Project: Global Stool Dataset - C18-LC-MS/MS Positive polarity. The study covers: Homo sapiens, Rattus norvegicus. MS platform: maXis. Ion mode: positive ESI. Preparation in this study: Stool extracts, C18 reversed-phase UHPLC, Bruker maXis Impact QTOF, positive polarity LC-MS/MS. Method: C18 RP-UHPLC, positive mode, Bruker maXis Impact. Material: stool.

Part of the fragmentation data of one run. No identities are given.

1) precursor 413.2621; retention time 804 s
- 413.258, int 100.00
- 411.296, int 16.96
- 410.464, int 10.96
- 375.262, int 11.49
- 353.134, int 13.26
- 345.193, int 10.07
- 312.112, int 10.60
- 305.809, int 11.31
- 305.079, int 10.60
- 302.130, int 17.66
- 301.138, int 73.34
- 281.140, int 11.31
- 273.122, int 10.96
- 265.178, int 12.01
- 229.158, int 10.42
- 224.205, int 9.72
- 221.114, int 9.89
- 212.075, int 10.25
- 197.153, int 9.72
- 196.119, int 10.96
- 192.098, int 9.89
- 189.084, int 9.89
- 189.015, int 21.56
- 155.015, int 10.25
- 129.166, int 10.96
- 123.118, int 10.25
- 119.087, int 16.78
- 109.064, int 10.96

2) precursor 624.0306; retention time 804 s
- 624.023, int 3.69
- 622.023, int 100.00
- 558.010, int 3.54
- 541.006, int 3.12
- 540.001, int 13.92
- 477.984, int 6.99
- 475.993, int 4.76
- 415.963, int 3.84
- 413.970, int 5.08
- 393.962, int 4.01

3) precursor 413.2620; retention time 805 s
- 413.260, int 100.00
- 410.479, int 6.35
- 410.230, int 9.53
- 391.211, int 7.38
- 377.321, int 6.35
- 351.175, int 6.70
- 314.208, int 7.26
- 303.150, int 10.22
- 302.133, int 13.73
- 301.193, int 8.74
- 301.137, int 63.09
- 296.115, int 6.70
- 196.969, int 10.33
- 191.173, int 8.29
- 191.101, int 6.81
- 190.018, int 7.26
- 189.054, int 6.35
- 189.013, int 36.67
- 179.008, int 7.04
- 171.004, int 6.70
- 163.137, int 6.70
- 150.059, int 7.04
- 146.915, int 8.40
- 118.082, int 6.47
- 116.050, int 14.53
- 107.967, int 6.47
- 105.080, int 7.15
- 72.089, int 7.15

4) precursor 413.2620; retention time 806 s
- 413.263, int 100.00
- 410.465, int 11.49
- 384.240, int 8.12
- 327.229, int 7.74
- 323.153, int 7.62
- 313.067, int 9.11
- 302.144, int 18.10
- 301.223, int 6.99
- 301.138, int 38.09
- 273.099, int 8.12
- 263.198, int 7.24
- 263.085, int 8.36
- 261.250, int 6.24
- 242.295, int 6.37
- 241.049, int 6.49
- 236.097, int 6.74
- 231.115, int 7.62
- 216.095, int 8.49
- 196.133, int 7.24
- 189.015, int 29.96
- 173.011, int 6.62
- 171.000, int 31.84
- 164.040, int 7.49
- 149.128, int 7.62
- 140.058, int 6.62
- 133.926, int 6.87
- 122.968, int 6.12
- 114.082, int 6.74

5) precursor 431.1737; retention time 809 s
- 431.174, int 100.00
- 416.182, int 10.28
- 416.141, int 6.81
- 415.134, int 21.20
- 415.039, int 10.28
- 401.137, int 8.87
- 399.106, int 7.20
- 384.311, int 8.23
- 377.162, int 7.97
- 374.169, int 7.20
- 363.151, int 7.32
- 334.765, int 8.74
- 311.273, int 7.07
- 264.182, int 9.25
- 255.156, int 7.45
- 254.883, int 6.68
- 233.217, int 7.32
- 194.100, int 6.56
- 193.135, int 7.32
- 184.892, int 7.07
- 180.984, int 7.58
- 161.047, int 7.32
- 151.069, int 7.20
- 145.068, int 9.12
- 139.041, int 8.10
- 119.082, int 8.48
- 105.070, int 9.64
- 75.875, int 8.10

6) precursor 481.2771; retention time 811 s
- 481.278, int 100.00
- 479.305, int 9.31
- 479.188, int 10.83
- 472.540, int 12.55
- 465.656, int 12.36
- 380.998, int 9.50
- 376.044, int 9.70
- 355.016, int 10.27
- 346.198, int 10.46
- 343.217, int 10.83
- 328.021, int 11.03
- 320.967, int 10.27
- 266.923, int 9.89
- 256.269, int 15.01
- 241.151, int 9.50
- 205.014, int 10.83
- 198.086, int 11.22
- 186.055, int 13.50
- 185.074, int 9.31
- 177.125, int 10.46
- 175.138, int 9.89
- 172.032, int 12.55
- 168.944, int 11.22
- 143.957, int 10.27
- 136.097, int 10.83
- 126.069, int 9.50
- 125.002, int 15.01
- 107.964, int 10.46

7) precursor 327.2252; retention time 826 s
- 327.225, int 100.00
- 325.215, int 10.68
- 325.161, int 11.71
- 245.875, int 5.80
- 233.896, int 9.33
- 231.883, int 5.39
- 222.871, int 5.60
- 217.879, int 8.39
- 217.022, int 5.70
- 215.919, int 5.39
- 212.893, int 7.05
- 210.143, int 6.74
- 203.086, int 6.53
- 202.879, int 7.77
- 192.867, int 6.11
- 189.115, int 5.39
- 186.215, int 11.19
- 182.966, int 5.60
- 173.100, int 6.43
- 171.117, int 7.56
- 165.119, int 7.46
- 158.956, int 5.91
- 152.116, int 6.84
- 137.096, int 6.43
- 116.971, int 5.39
- 115.961, int 5.80
- 91.052, int 5.91
- 51.941, int 7.05

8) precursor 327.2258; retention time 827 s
- 327.226, int 100.00
- 325.199, int 14.28
- 317.178, int 6.19
- 314.247, int 6.86
- 314.071, int 6.41
- 290.021, int 6.86
- 284.328, int 6.19
- 256.285, int 6.07
- 240.883, int 6.07
- 238.876, int 5.96
- 235.892, int 9.56
- 230.889, int 9.00
- 215.878, int 6.52
- 215.181, int 6.30
- 211.878, int 6.19
- 210.877, int 19.69
- 207.117, int 6.07
- 202.854, int 7.65
- 192.871, int 11.47
- 187.217, int 6.98
- 186.217, int 6.30
- 174.870, int 6.75
- 166.014, int 6.41
- 158.962, int 8.55
- 150.088, int 7.31
- 116.966, int 7.42
- 115.963, int 6.52
- 99.962, int 5.96

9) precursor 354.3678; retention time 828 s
- 354.367, int 100.00
- 339.184, int 5.22
- 309.169, int 5.46
- 289.108, int 4.82
- 287.265, int 5.38
- 285.294, int 14.93
- 284.291, int 50.15
- 275.878, int 4.98
- 270.844, int 5.70
- 268.262, int 4.82
- 250.167, int 4.82
- 223.084, int 5.14
- 214.204, int 4.98
- 211.060, int 5.06
- 206.117, int 4.90
- 205.160, int 6.02
- 173.129, int 5.06
- 172.166, int 5.06
- 169.094, int 4.65
- 153.054, int 5.06
- 150.066, int 4.74
- 144.131, int 5.78
- 135.116, int 5.54
- 127.073, int 4.90
- 109.066, int 5.06
- 105.064, int 4.90
- 78.916, int 4.65
- 74.954, int 4.98

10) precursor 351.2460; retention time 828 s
- 332.326, int 23.44
- 331.323, int 39.77
- 331.185, int 22.85
- 312.319, int 15.72
- 311.164, int 17.81
- 310.145, int 15.43
- 284.791, int 16.92
- 284.293, int 100.00
- 279.180, int 16.03
- 267.143, int 16.32
- 251.234, int 16.03
- 250.063, int 18.10
- 235.212, int 16.92
- 229.055, int 15.43
- 215.181, int 17.21
- 215.093, int 15.43
- 195.148, int 26.42
- 191.154, int 20.18
- 178.158, int 18.40
- 178.047, int 16.03
- 173.134, int 15.43
- 165.152, int 16.03
- 144.138, int 18.69
- 116.110, int 16.32
- 111.085, int 18.99
- 102.088, int 57.28
- 97.103, int 18.99
- 91.057, int 17.81

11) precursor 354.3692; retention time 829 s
- 354.372, int 100.00
- 341.083, int 4.28
- 336.251, int 3.88
- 331.348, int 4.01
- 312.315, int 4.82
- 306.052, int 3.95
- 292.107, int 4.48
- 285.293, int 9.56
- 284.291, int 35.52
- 274.905, int 5.55
- 227.179, int 4.42
- 219.177, int 3.81
- 219.072, int 5.48
- 200.205, int 5.42
- 200.153, int 5.15
- 198.173, int 4.35
- 188.195, int 4.15
- 187.046, int 4.75
- 172.993, int 3.74
- 170.028, int 3.61
- 153.032, int 4.42
- 151.034, int 3.95
- 142.157, int 4.88
- 123.114, int 4.75
- 120.045, int 3.74
- 119.085, int 3.61
- 102.086, int 4.28
- 101.058, int 4.28

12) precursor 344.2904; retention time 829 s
- 344.291, int 100.00
- 342.160, int 7.12
- 329.259, int 24.52
- 328.264, int 7.62
- 314.242, int 10.04
- 302.132, int 6.86
- 301.141, int 7.12
- 299.229, int 6.48
- 299.185, int 7.24
- 273.175, int 7.12
- 271.276, int 11.56
- 269.031, int 6.99
- 258.194, int 6.73
- 255.236, int 6.61
- 254.842, int 7.75
- 250.979, int 6.73
- 235.899, int 8.39
- 233.900, int 8.89
- 231.898, int 6.73
- 228.202, int 7.24
- 218.083, int 6.99
- 208.116, int 8.39
- 187.070, int 8.26
- 175.897, int 6.35
- 174.983, int 6.86
- 170.996, int 6.73
- 159.056, int 6.35
- 146.087, int 6.73

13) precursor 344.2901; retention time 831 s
- 344.291, int 100.00
- 342.280, int 11.66
- 329.248, int 13.12
- 322.746, int 12.29
- 301.130, int 10.63
- 283.206, int 10.63
- 273.161, int 13.33
- 264.066, int 11.66
- 263.853, int 13.95
- 256.215, int 10.63
- 255.213, int 13.95
- 246.175, int 11.25
- 216.115, int 16.04
- 211.158, int 14.17
- 208.122, int 11.66
- 191.140, int 10.21
- 184.882, int 10.21
- 174.999, int 13.33
- 173.095, int 10.42
- 162.907, int 13.12
- 161.085, int 11.25
- 157.086, int 13.33
- 146.912, int 11.25
- 137.130, int 11.66
- 133.094, int 10.83
- 126.100, int 13.95
- 119.085, int 10.42
- 108.084, int 10.63

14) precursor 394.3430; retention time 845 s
- 394.343, int 100.00
- 336.265, int 0.61
- 324.256, int 1.31
- 323.255, int 4.19
- 322.248, int 2.50
- 135.097, int 2.50
- 134.095, int 17.07
- 106.065, int 0.81

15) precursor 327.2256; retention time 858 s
- 327.224, int 100.00
- 279.895, int 6.21
- 271.217, int 6.39
- 263.893, int 9.77
- 261.899, int 16.63
- 251.912, int 7.86
- 250.945, int 8.58
- 250.897, int 6.57
- 238.879, int 11.23
- 236.104, int 5.94
- 235.893, int 9.68
- 233.902, int 13.33
- 230.869, int 13.51
- 227.017, int 5.75
- 220.868, int 11.32
- 215.888, int 14.53
- 210.876, int 11.05
- 205.156, int 6.03
- 195.126, int 5.94
- 192.876, int 10.50
- 189.153, int 5.94
- 176.861, int 6.03
- 165.109, int 7.40
- 158.964, int 6.85
- 133.969, int 6.30
- 118.970, int 6.03
- 115.957, int 5.84
- 95.090, int 6.30

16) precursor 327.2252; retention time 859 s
- 327.224, int 100.00
- 287.151, int 6.40
- 281.186, int 6.79
- 270.183, int 6.02
- 270.157, int 6.21
- 253.888, int 6.50
- 251.907, int 7.08
- 233.896, int 7.57
- 231.880, int 6.60
- 230.851, int 9.31
- 217.886, int 7.18
- 215.887, int 12.61
- 212.882, int 6.98
- 210.889, int 13.77
- 207.114, int 5.62
- 194.871, int 6.98
- 194.843, int 8.63
- 193.879, int 5.82
- 190.898, int 6.21
- 186.216, int 8.63
- 183.001, int 6.50
- 180.111, int 8.63
- 174.853, int 5.92
- 143.957, int 5.92
- 135.962, int 6.02
- 130.118, int 6.50
- 124.086, int 5.62
- 118.968, int 8.63

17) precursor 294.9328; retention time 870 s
- 293.218, int 10.16
- 266.994, int 10.94
- 251.102, int 10.63
- 247.968, int 7.34
- 241.108, int 7.19
- 231.960, int 11.56
- 229.952, int 17.03
- 215.890, int 8.75
- 214.965, int 8.12
- 213.943, int 9.06
- 211.941, int 13.28
- 210.097, int 8.91
- 195.957, int 8.75
- 195.151, int 11.25
- 172.915, int 9.38
- 160.080, int 7.34
- 158.959, int 7.97
- 153.017, int 7.65
- 133.977, int 12.82
- 123.083, int 9.53
- 120.953, int 7.19
- 119.954, int 22.34
- 118.963, int 7.19
- 117.959, int 62.99
- 116.968, int 11.41
- 115.962, int 100.00
- 107.087, int 10.16
- 98.959, int 7.03

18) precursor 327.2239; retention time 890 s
- 327.224, int 100.00
- 325.210, int 48.39
- 309.318, int 10.82
- 264.880, int 13.75
- 245.874, int 11.69
- 241.880, int 9.50
- 240.866, int 13.75
- 238.876, int 9.80
- 235.885, int 13.31
- 233.895, int 10.24
- 233.092, int 10.68
- 228.894, int 11.25
- 220.866, int 13.16
- 217.054, int 9.80
- 215.889, int 25.88
- 210.879, int 14.48
- 203.892, int 9.36
- 194.868, int 14.62
- 192.871, int 13.60
- 187.873, int 9.80
- 187.219, int 9.50
- 158.988, int 10.24
- 158.967, int 9.50
- 128.980, int 10.38
- 128.958, int 11.25
- 116.974, int 10.68
- 115.962, int 13.45
- 101.905, int 10.09

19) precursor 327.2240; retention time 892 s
- 327.224, int 100.00
- 325.213, int 26.10
- 263.897, int 10.21
- 261.891, int 8.78
- 256.890, int 10.60
- 253.912, int 11.63
- 246.863, int 8.92
- 245.873, int 8.92
- 243.880, int 14.73
- 242.861, int 9.95
- 238.909, int 9.05
- 238.876, int 13.56
- 237.889, int 8.78
- 235.898, int 8.78
- 234.892, int 9.30
- 233.896, int 25.59
- 232.849, int 11.88
- 230.865, int 11.88
- 228.888, int 13.05
- 222.861, int 10.21
- 221.869, int 11.76
- 215.886, int 15.50
- 210.883, int 9.17
- 192.867, int 14.99
- 155.141, int 9.56
- 131.077, int 9.95
- 116.971, int 14.73
- 115.962, int 23.00

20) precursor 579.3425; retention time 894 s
- 579.347, int 100.00
- 576.392, int 8.59
- 541.049, int 9.38
- 493.229, int 8.20
- 491.152, int 8.40
- 453.256, int 8.98
- 445.276, int 8.98
- 433.274, int 8.01
- 425.137, int 8.79
- 423.115, int 7.62
- 416.249, int 8.98
- 373.215, int 9.38
- 356.922, int 7.81
- 355.175, int 8.98
- 341.078, int 11.13
- 331.126, int 8.40
- 328.250, int 10.16
- 300.175, int 8.01
- 276.875, int 8.01
- 271.930, int 7.81
- 271.039, int 10.74
- 261.224, int 10.35
- 231.047, int 13.28
- 185.972, int 8.01
- 170.105, int 10.94
- 158.962, int 11.13
- 142.940, int 10.94
- 117.952, int 9.38

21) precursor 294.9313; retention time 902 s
- 270.977, int 6.11
- 250.314, int 6.68
- 247.967, int 11.08
- 239.047, int 7.46
- 231.952, int 6.45
- 231.813, int 7.81
- 229.956, int 17.98
- 227.136, int 6.00
- 211.940, int 13.23
- 205.187, int 6.90
- 188.022, int 6.00
- 187.965, int 7.69
- 186.008, int 6.68
- 185.965, int 5.77
- 184.976, int 5.43
- 181.053, int 5.54
- 166.993, int 6.22
- 143.937, int 5.54
- 133.974, int 7.01
- 126.967, int 6.11
- 125.955, int 5.54
- 125.877, int 6.79
- 119.953, int 16.63
- 117.959, int 44.90
- 117.862, int 7.69
- 116.973, int 7.01
- 115.961, int 100.00
- 99.950, int 7.13

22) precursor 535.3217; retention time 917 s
- 535.318, int 100.00
- 532.471, int 7.59
- 515.392, int 8.86
- 471.797, int 9.28
- 453.796, int 10.41
- 427.814, int 7.31
- 426.794, int 15.89
- 424.798, int 7.87
- 419.114, int 7.59
- 400.115, int 9.14
- 383.776, int 7.87
- 381.808, int 8.01
- 380.772, int 8.16
- 372.218, int 8.01
- 333.149, int 8.72
- 331.174, int 8.58
- 327.219, int 9.84
- 312.153, int 8.01
- 285.825, int 12.38
- 280.861, int 7.87
- 265.246, int 7.45
- 262.047, int 10.69
- 258.910, int 8.16
- 256.077, int 9.14
- 244.040, int 7.87
- 226.090, int 7.87
- 186.025, int 7.59
- 170.986, int 7.59

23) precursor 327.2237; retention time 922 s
- 327.225, int 100.00
- 325.212, int 13.98
- 303.079, int 9.59
- 263.883, int 10.12
- 261.890, int 14.78
- 252.900, int 11.98
- 245.875, int 12.12
- 240.865, int 12.51
- 238.880, int 22.38
- 235.897, int 10.39
- 233.894, int 15.05
- 230.880, int 11.45
- 230.855, int 13.72
- 228.890, int 22.11
- 222.866, int 12.38
- 217.880, int 10.25
- 215.887, int 11.98
- 212.864, int 13.45
- 210.878, int 10.92
- 194.866, int 15.19
- 192.870, int 17.44
- 186.224, int 10.25
- 176.076, int 9.45
- 174.864, int 9.32
- 162.935, int 12.78
- 160.105, int 9.85
- 148.117, int 9.99
- 115.963, int 22.11

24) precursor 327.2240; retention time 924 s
- 327.225, int 100.00
- 325.208, int 17.59
- 261.901, int 11.36
- 261.880, int 14.12
- 256.876, int 11.08
- 252.965, int 12.61
- 246.911, int 9.83
- 238.874, int 9.97
- 233.897, int 19.95
- 230.870, int 11.49
- 228.890, int 11.22
- 220.861, int 11.08
- 215.885, int 27.29
- 214.982, int 9.28
- 212.876, int 13.02
- 210.881, int 13.16
- 204.992, int 14.12
- 204.858, int 9.28
- 202.867, int 15.93
- 192.876, int 14.95
- 186.209, int 8.73
- 180.948, int 18.29
- 178.949, int 9.00
- 166.968, int 8.73
- 162.932, int 16.21
- 142.997, int 9.42
- 136.932, int 9.28
- 125.962, int 9.97

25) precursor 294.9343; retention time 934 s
- 270.052, int 13.72
- 265.184, int 13.55
- 249.954, int 12.83
- 247.965, int 14.98
- 230.979, int 9.98
- 229.989, int 11.58
- 229.956, int 18.36
- 226.951, int 9.98
- 212.944, int 9.63
- 189.968, int 10.16
- 179.104, int 9.80
- 164.078, int 9.80
- 158.963, int 31.91
- 147.112, int 12.83
- 143.978, int 10.16
- 135.975, int 14.09
- 133.976, int 27.98
- 127.964, int 14.44
- 120.956, int 9.80
- 120.134, int 9.63
- 119.954, int 29.96
- 118.958, int 20.85
- 117.982, int 12.12
- 117.958, int 100.00
- 117.836, int 11.41
- 116.964, int 9.98
- 115.961, int 91.26
- 98.959, int 22.81

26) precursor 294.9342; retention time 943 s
- 293.176, int 9.92
- 293.138, int 8.07
- 247.962, int 8.07
- 241.954, int 9.24
- 234.025, int 7.06
- 231.949, int 19.49
- 229.953, int 21.01
- 220.824, int 9.58
- 214.947, int 7.56
- 213.935, int 7.06
- 211.943, int 20.34
- 197.954, int 7.40
- 187.957, int 11.43
- 185.995, int 8.07
- 185.973, int 9.24
- 159.981, int 10.08
- 158.961, int 8.40
- 136.101, int 8.91
- 135.978, int 7.73
- 133.973, int 33.28
- 126.091, int 7.56
- 119.952, int 27.56
- 118.954, int 11.43
- 117.958, int 65.53
- 116.969, int 9.92
- 116.048, int 9.75
- 115.961, int 100.00
- 88.022, int 10.25

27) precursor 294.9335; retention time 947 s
- 293.181, int 8.96
- 293.140, int 9.12
- 278.188, int 10.08
- 266.160, int 10.72
- 255.893, int 8.96
- 231.953, int 21.44
- 231.136, int 11.52
- 229.954, int 13.92
- 214.933, int 15.69
- 213.942, int 8.96
- 211.943, int 26.07
- 188.028, int 9.60
- 185.131, int 8.80
- 164.971, int 10.72
- 162.055, int 10.56
- 161.014, int 9.76
- 135.965, int 20.64
- 133.974, int 20.80
- 129.068, int 10.08
- 126.966, int 11.20
- 121.951, int 11.04
- 119.956, int 26.88
- 118.959, int 9.60
- 117.957, int 73.78
- 115.962, int 100.00
- 111.973, int 9.60
- 104.931, int 9.44
- 98.960, int 9.92

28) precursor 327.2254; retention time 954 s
- 327.225, int 100.00
- 325.210, int 16.48
- 261.893, int 14.67
- 259.134, int 8.75
- 256.212, int 9.01
- 243.888, int 18.66
- 243.116, int 9.14
- 238.874, int 11.07
- 234.891, int 12.48
- 233.897, int 10.30
- 230.859, int 13.65
- 229.884, int 12.23
- 228.888, int 10.55
- 223.866, int 13.26
- 220.863, int 21.88
- 217.885, int 10.81
- 215.890, int 24.45
- 210.879, int 19.82
- 195.871, int 10.42
- 192.865, int 10.55
- 188.874, int 8.88
- 158.960, int 12.23
- 136.004, int 8.37
- 118.964, int 18.02
- 118.069, int 9.01
- 117.955, int 8.24
- 116.970, int 8.75
- 115.961, int 11.84

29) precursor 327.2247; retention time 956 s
- 327.226, int 100.00
- 325.211, int 15.87
- 281.211, int 12.79
- 261.892, int 14.84
- 255.178, int 11.26
- 251.902, int 10.92
- 245.874, int 22.69
- 245.038, int 10.75
- 243.882, int 18.43
- 241.859, int 12.29
- 238.873, int 12.62
- 235.891, int 11.09
- 233.895, int 23.89
- 230.868, int 16.89
- 228.893, int 19.12
- 222.108, int 11.09
- 220.865, int 14.16
- 217.884, int 12.62
- 215.883, int 27.98
- 210.882, int 22.86
- 193.873, int 11.43
- 192.867, int 19.46
- 178.894, int 11.94
- 118.967, int 11.26
- 102.088, int 11.60
- 98.960, int 15.01
- 90.974, int 11.09
- 62.889, int 12.79

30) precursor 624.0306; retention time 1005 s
- 622.029, int 100.00
- 558.018, int 5.86
- 540.004, int 14.43
- 477.991, int 7.83
- 475.997, int 5.35
- 455.986, int 3.58
- 413.974, int 5.05
- 331.951, int 3.41

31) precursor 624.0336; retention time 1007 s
- 624.032, int 4.30
- 622.029, int 100.00
- 558.015, int 6.22
- 540.007, int 14.22
- 477.989, int 6.19
- 475.994, int 3.52
- 455.987, int 3.63
- 413.975, int 3.13
- 393.970, int 3.70

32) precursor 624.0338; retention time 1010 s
- 624.035, int 3.33
- 622.028, int 100.00
- 558.016, int 5.87
- 540.006, int 17.27
- 477.989, int 5.87
- 475.994, int 3.36
- 455.984, int 3.87
- 393.970, int 3.91
- 351.959, int 3.29

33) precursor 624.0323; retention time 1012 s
- 624.034, int 3.33
- 622.029, int 100.00
- 558.015, int 7.34
- 540.004, int 16.59
- 477.985, int 8.27
- 475.996, int 6.46
- 455.987, int 3.94
- 415.969, int 3.07
- 393.969, int 4.53
- 331.955, int 4.40

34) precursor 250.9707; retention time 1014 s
- 217.947, int 11.51
- 217.871, int 10.48
- 212.984, int 10.65
- 187.872, int 11.17
- 186.882, int 11.00
- 185.926, int 10.65
- 183.016, int 12.72
- 181.931, int 14.26
- 180.866, int 11.68
- 165.005, int 11.68
- 157.108, int 12.03
- 152.950, int 12.72
- 151.983, int 14.78
- 146.907, int 11.68
- 145.940, int 11.17
- 145.901, int 12.72
- 142.999, int 19.93
- 141.025, int 11.00
- 133.970, int 45.87
- 131.044, int 10.83
- 117.959, int 20.79
- 116.959, int 12.72
- 115.960, int 100.00
- 112.937, int 11.00
- 99.988, int 16.49
- 97.991, int 18.04
- 96.940, int 9.97
- 90.905, int 13.23
